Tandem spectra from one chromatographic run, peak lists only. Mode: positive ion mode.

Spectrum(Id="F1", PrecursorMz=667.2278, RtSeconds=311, mass=[353.1056,337.1111,354.1084,338.1149,622.0328,665.4061,355.1146,371.1820,351.2173,339.1269,354.2118,663.4062,455.2062], rel=[100,57,25,14,4,3,3,3,3,2,2,2,2])

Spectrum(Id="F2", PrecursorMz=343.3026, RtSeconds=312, mass=[240.2366,163.0781,241.2412,105.0344,183.1779,109.1027,95.0871,164.0805,151.1143], rel=[100,24,17,16,8,4,2,2,2])

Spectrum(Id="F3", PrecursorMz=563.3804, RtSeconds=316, mass=[563.3846,561.3486,353.1045,337.1130,227.1333,323.1948,447.2812,261.1135,354.1108,371.2119,353.1928,189.1139,447.2457], rel=[100,12,9,3,3,2,2,2,2,2,1,1,1])

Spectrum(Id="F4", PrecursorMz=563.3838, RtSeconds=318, mass=[563.3843,561.3530,227.1307,337.1123,261.1122,189.1126,286.0983,353.1097,335.1930,105.0722,560.3725,447.2605,415.2383,178.1256], rel=[100,9,4,3,3,3,3,2,2,2,2,2,2,1])

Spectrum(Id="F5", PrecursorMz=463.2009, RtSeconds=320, mass=[463.2010,347.1157,233.0819,461.3065,461.2580,348.1176,195.1016,149.0619,215.0208,227.1315,135.0830], rel=[100,20,4,4,3,3,3,2,2,2,2])

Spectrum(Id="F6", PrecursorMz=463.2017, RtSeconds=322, mass=[463.2016,347.1172,243.0915,461.2984,233.0796,348.1170,461.2561,135.1185,255.1648,149.0640,271.1265,443.2882,337.1077,145.1081], rel=[100,20,5,5,4,4,3,3,2,2,2,2,2,2])

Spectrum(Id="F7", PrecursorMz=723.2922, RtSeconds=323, mass=[409.1695,410.1724,337.1104,338.1156,335.2257,411.1745,721.4461], rel=[100,26,13,4,4,3,2])

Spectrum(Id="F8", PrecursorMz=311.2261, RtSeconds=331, mass=[149.0615,105.0337,203.1092,215.0267,147.0493,133.1036,105.0722,91.0521,93.0720,145.1051], rel=[100,42,11,8,7,7,6,6,6,5])

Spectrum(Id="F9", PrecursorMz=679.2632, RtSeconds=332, mass=[365.1420,337.1074,366.1438,338.1131,385.1925,351.2200,367.1874,677.4185,677.3875,367.1539,335.1883,409.1539,386.2057,676.3745], rel=[100,60,27,18,12,8,6,6,4,4,3,3,3,2])

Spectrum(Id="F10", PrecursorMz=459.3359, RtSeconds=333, mass=[459.3355,457.3240,457.2634,246.1321,191.0996], rel=[100,13,9,5,5])

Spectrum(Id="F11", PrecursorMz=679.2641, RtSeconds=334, mass=[365.1411,337.1090,366.1459,338.1086,385.1921,677.4399,677.3204,677.3752,163.0745,333.2140,243.1016,351.1917,249.1514], rel=[100,58,18,10,7,6,5,4,3,3,2,2,2])

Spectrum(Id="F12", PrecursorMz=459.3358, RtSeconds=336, mass=[459.3365,457.3195,149.0613,97.0659,109.1019,161.1011,261.1170,215.0280], rel=[100,14,5,5,5,4,4,4])

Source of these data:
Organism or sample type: Homo sapiens
Acquired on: maXis
Preparation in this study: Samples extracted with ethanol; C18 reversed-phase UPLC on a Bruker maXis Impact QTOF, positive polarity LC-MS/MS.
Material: skin swab
Clinical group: healthy late preterm infant
Method: C18 RP-UPLC maXis Impact positive mode
Tags: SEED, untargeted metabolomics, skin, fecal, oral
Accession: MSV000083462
